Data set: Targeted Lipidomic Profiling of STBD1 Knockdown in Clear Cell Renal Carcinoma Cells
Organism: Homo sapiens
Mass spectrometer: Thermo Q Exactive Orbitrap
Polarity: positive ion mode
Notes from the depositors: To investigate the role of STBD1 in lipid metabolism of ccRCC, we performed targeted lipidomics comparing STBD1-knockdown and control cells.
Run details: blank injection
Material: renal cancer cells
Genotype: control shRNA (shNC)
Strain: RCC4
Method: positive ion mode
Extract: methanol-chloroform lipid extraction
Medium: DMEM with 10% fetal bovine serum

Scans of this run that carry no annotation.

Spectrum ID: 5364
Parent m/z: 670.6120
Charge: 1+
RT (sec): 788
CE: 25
167.657 / 0.01
670.611 / 1.00
END

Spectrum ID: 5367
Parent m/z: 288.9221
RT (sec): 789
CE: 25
90.977 / 1.00
97.482 / 0.10
125.647 / 0.05
220.935 / 0.47
221.570 / 0.04
END

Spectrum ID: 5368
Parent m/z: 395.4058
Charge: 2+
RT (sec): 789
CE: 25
97.485 / 0.10
104.542 / 0.06
209.788 / 0.06
337.850 / 0.07
358.360 / 0.07
386.891 / 1.00
387.394 / 0.27
395.405 / 0.98
522.602 / 0.08
END

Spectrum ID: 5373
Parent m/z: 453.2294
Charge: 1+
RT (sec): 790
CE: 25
102.128 / 1.00
END

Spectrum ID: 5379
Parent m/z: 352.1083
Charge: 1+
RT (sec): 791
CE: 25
102.128 / 1.00
130.010 / 0.04
154.155 / 0.05
299.201 / 0.04
END

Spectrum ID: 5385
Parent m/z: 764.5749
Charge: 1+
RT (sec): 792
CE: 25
102.128 / 1.00
END

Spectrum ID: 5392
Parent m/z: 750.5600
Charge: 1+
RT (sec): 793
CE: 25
88.113 / 1.00
216.923 / 0.05
218.995 / 0.04
246.813 / 0.04
END

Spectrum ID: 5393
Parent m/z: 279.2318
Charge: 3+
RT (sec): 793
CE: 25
80.949 / 0.95
81.071 / 0.17
85.255 / 0.09
95.086 / 0.12
97.482 / 0.17
107.086 / 0.10
109.101 / 0.09
121.101 / 0.22
135.117 / 0.10
149.022 / 0.20
243.211 / 0.17
261.222 / 0.21
279.232 / 1.00
298.461 / 0.08
478.052 / 0.09
579.908 / 0.10
579.989 / 0.14
837.701 / 0.08
END

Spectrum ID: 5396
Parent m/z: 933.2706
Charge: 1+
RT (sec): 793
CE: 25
97.480 / 1.00
185.571 / 0.21
502.901 / 0.22
END

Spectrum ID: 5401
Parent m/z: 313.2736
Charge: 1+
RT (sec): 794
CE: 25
81.071 / 0.27
97.480 / 1.00
146.786 / 0.29
173.350 / 0.31
184.775 / 0.26
313.273 / 0.76
END

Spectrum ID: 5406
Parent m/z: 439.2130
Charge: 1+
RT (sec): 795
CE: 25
88.113 / 0.38
102.128 / 1.00
144.992 / 0.05
END

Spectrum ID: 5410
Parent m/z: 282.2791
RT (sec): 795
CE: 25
94.946 / 0.19
95.086 / 0.20
97.102 / 0.17
130.068 / 0.17
166.917 / 0.18
247.244 / 0.22
282.278 / 1.00
END

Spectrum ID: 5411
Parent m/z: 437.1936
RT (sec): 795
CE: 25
97.480 / 0.07
97.485 / 0.07
437.193 / 1.00
END

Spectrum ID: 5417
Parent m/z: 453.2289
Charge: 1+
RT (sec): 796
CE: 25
97.481 / 0.10
102.128 / 1.00
END

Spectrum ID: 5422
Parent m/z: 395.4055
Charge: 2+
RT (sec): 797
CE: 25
79.582 / 0.04
83.798 / 0.05
97.480 / 0.14
122.319 / 0.04
137.387 / 0.04
156.104 / 0.05
256.504 / 0.05
337.849 / 0.05
386.893 / 0.85
387.393 / 0.27
395.406 / 1.00
END

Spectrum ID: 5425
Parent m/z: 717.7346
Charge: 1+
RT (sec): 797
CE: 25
117.110 / 0.08
125.108 / 0.99
333.398 / 0.12
417.300 / 0.12
477.873 / 0.09
489.390 / 0.10
540.708 / 0.11
593.562 / 0.09
593.635 / 1.00
717.740 / 0.24
END

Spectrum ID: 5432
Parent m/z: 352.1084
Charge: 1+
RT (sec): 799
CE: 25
102.128 / 1.00
END

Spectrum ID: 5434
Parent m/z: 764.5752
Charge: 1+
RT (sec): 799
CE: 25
102.128 / 1.00
END

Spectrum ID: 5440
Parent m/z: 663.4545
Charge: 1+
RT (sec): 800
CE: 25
99.092 / 0.07
439.203 / 0.25
495.266 / 1.00
551.329 / 0.65
607.389 / 0.35
663.451 / 0.06
END

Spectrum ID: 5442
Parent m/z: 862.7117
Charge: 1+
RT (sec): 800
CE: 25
95.857 / 0.05
173.176 / 0.01
348.812 / 0.02
521.515 / 0.02
862.711 / 1.00
END

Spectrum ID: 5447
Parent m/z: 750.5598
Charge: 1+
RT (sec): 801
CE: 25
77.438 / 0.04
77.761 / 0.05
88.113 / 1.00
97.480 / 0.14
97.486 / 0.05
162.279 / 0.04
175.328 / 0.05
186.599 / 0.04
216.921 / 0.05
428.900 / 0.05
END

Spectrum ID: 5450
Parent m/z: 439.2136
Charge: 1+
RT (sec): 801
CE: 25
88.113 / 0.43
97.479 / 0.09
97.485 / 0.08
102.128 / 1.00
125.827 / 0.04
END

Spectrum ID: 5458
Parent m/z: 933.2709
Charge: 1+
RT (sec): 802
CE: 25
97.481 / 1.00
103.454 / 0.27
267.575 / 0.29
358.085 / 0.31
746.130 / 0.31
END

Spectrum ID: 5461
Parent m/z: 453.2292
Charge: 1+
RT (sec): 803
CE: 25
102.128 / 1.00
END

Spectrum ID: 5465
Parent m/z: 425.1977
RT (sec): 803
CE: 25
88.113 / 1.00
90.977 / 0.42
102.128 / 0.37
171.188 / 0.29
192.134 / 0.29
220.935 / 0.60
233.820 / 0.27
288.923 / 0.45
399.311 / 0.30
END

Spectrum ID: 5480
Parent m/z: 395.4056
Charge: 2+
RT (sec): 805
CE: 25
83.301 / 0.05
87.834 / 0.05
97.481 / 0.29
118.863 / 0.06
126.199 / 0.05
129.248 / 0.05
142.184 / 0.06
173.992 / 0.05
232.151 / 0.05
232.198 / 0.05
337.850 / 0.07
359.366 / 0.05
386.892 / 0.98
387.392 / 0.30
395.405 / 1.00
629.252 / 0.06
757.566 / 0.06
END

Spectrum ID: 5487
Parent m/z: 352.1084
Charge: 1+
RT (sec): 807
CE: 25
97.484 / 0.13
102.128 / 1.00
END

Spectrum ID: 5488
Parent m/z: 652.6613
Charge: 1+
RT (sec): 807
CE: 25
266.284 / 0.18
284.295 / 0.35
302.305 / 0.10
368.388 / 0.16
616.640 / 0.06
634.650 / 1.00
652.659 / 0.06
END

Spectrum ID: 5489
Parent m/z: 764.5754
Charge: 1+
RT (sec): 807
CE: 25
102.128 / 1.00
END

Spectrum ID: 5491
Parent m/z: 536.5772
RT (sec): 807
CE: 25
85.102 / 0.07
256.263 / 0.96
284.295 / 1.00
299.063 / 0.09
302.671 / 0.04
536.578 / 0.52
END

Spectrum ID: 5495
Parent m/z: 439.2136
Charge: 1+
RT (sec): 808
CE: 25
88.113 / 0.38
102.128 / 1.00
174.098 / 0.04
192.031 / 0.05
END

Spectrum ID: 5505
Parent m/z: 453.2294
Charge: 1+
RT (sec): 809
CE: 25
102.128 / 1.00
END

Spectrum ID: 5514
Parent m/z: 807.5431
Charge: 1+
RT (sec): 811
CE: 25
248.854 / 0.04
579.997 / 0.15
691.714 / 0.04
807.541 / 1.00
END

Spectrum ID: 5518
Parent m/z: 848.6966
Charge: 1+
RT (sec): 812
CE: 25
94.300 / 0.05
97.481 / 0.03
106.329 / 0.01
141.699 / 0.01
184.075 / 0.03
194.254 / 0.01
848.695 / 1.00
END

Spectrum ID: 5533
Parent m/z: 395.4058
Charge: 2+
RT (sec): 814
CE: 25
83.636 / 0.05
83.744 / 0.05
84.912 / 0.06
97.483 / 0.18
172.644 / 0.06
220.036 / 0.05
233.591 / 0.05
299.010 / 0.05
386.892 / 0.99
387.393 / 0.37
395.406 / 1.00
656.294 / 0.05
732.746 / 0.07
END

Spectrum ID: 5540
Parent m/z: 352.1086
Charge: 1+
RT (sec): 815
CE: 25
102.128 / 1.00
END

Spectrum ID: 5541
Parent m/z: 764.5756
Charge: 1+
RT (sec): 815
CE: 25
102.128 / 1.00
END

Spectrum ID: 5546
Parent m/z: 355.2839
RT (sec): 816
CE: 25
83.087 / 0.18
109.102 / 0.23
110.901 / 0.12
174.826 / 0.14
355.282 / 1.00
END

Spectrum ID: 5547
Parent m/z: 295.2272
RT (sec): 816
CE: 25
133.066 / 0.45
164.920 / 0.95
173.096 / 0.48
277.214 / 0.75
295.225 / 1.00
END

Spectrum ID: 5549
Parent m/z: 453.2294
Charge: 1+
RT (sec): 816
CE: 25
102.128 / 1.00
END

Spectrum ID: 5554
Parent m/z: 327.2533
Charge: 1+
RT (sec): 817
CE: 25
80.948 / 0.29
81.071 / 0.23
83.086 / 0.16
89.060 / 0.36
95.086 / 0.20
109.102 / 0.18
127.112 / 0.38
135.107 / 0.16
140.159 / 0.14
223.273 / 0.14
323.676 / 0.18
327.253 / 1.00
END

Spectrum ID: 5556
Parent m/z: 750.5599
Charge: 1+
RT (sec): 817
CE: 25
88.113 / 1.00
89.021 / 0.05
154.097 / 0.05
182.103 / 0.05
216.166 / 0.06
292.133 / 0.05
308.062 / 0.05
364.999 / 0.05
627.974 / 0.05
743.350 / 0.05
END

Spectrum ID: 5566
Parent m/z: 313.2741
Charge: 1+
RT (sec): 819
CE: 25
81.071 / 0.43
95.086 / 0.54
97.101 / 0.55
109.102 / 0.44
188.904 / 0.40
235.206 / 0.44
244.871 / 0.50
253.216 / 0.43
271.227 / 0.70
313.272 / 1.00
END

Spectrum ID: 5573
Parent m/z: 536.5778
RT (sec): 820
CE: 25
82.940 / 0.02
284.298 / 0.03
299.064 / 0.04
308.204 / 0.02
346.248 / 0.02
536.577 / 1.00
END

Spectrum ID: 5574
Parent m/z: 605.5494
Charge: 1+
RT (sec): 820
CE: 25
76.034 / 0.04
90.860 / 0.03
116.016 / 0.04
165.104 / 0.04
167.995 / 0.04
274.328 / 0.04
605.548 / 1.00
END

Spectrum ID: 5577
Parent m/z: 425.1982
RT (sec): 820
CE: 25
88.113 / 1.00
90.977 / 0.42
106.036 / 0.24
220.933 / 0.39
402.923 / 0.29
END

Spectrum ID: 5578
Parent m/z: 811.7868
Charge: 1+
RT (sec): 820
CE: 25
90.199 / 0.06
97.480 / 0.04
97.485 / 0.06
147.694 / 0.04
166.173 / 0.04
212.857 / 0.04
398.586 / 0.05
811.784 / 1.00
END

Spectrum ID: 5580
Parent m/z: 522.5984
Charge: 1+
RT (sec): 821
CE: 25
82.594 / 0.05
97.479 / 0.09
97.485 / 0.05
98.822 / 0.05
140.017 / 0.05
522.597 / 1.00
END

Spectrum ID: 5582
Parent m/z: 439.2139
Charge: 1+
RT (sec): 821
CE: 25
88.113 / 0.33
102.128 / 1.00
327.387 / 0.04
END

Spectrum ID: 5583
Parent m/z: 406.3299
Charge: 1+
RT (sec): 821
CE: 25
178.198 / 0.06
360.324 / 1.00
406.329 / 0.87
END

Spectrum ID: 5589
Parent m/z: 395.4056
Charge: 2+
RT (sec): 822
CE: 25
97.481 / 0.18
97.487 / 0.06
111.827 / 0.05
150.640 / 0.04
196.127 / 0.06
264.711 / 0.05
337.849 / 0.11
347.747 / 0.05
386.892 / 0.95
387.395 / 0.22
395.405 / 1.00
662.577 / 0.06
732.733 / 0.06
END

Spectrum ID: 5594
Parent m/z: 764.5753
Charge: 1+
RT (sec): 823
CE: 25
97.484 / 0.04
102.128 / 1.00
END

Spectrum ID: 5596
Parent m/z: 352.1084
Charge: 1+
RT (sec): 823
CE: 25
102.128 / 1.00
END

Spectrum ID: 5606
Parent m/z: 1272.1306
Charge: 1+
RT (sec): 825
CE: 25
647.559 / 1.00
END

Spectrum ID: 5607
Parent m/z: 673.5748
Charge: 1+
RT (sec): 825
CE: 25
90.963 / 0.03
135.993 / 0.03
246.275 / 0.03
341.309 / 0.03
673.574 / 1.00
END

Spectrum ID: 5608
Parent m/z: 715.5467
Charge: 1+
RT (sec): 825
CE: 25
90.977 / 0.15
97.481 / 0.05
178.973 / 0.04
647.558 / 1.00
END

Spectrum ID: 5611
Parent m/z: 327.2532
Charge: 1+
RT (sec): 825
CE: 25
81.071 / 0.37
89.060 / 0.54
95.086 / 0.38
98.059 / 0.23
109.102 / 0.43
123.117 / 0.34
127.112 / 0.66
197.005 / 0.26
327.253 / 1.00
END

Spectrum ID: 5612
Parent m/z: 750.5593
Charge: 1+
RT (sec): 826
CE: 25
88.113 / 1.00
226.953 / 0.04
END

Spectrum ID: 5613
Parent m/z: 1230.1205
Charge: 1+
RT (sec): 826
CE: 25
127.974 / 0.18
172.941 / 0.18
238.999 / 0.19
309.094 / 0.16
478.807 / 0.18
579.949 / 0.76
605.544 / 0.58
647.560 / 1.00
END

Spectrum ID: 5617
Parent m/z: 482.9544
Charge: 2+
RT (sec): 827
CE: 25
91.752 / 0.05
97.483 / 0.05
140.144 / 0.61
426.394 / 0.06
482.954 / 0.46
825.765 / 1.00
826.768 / 0.27
END
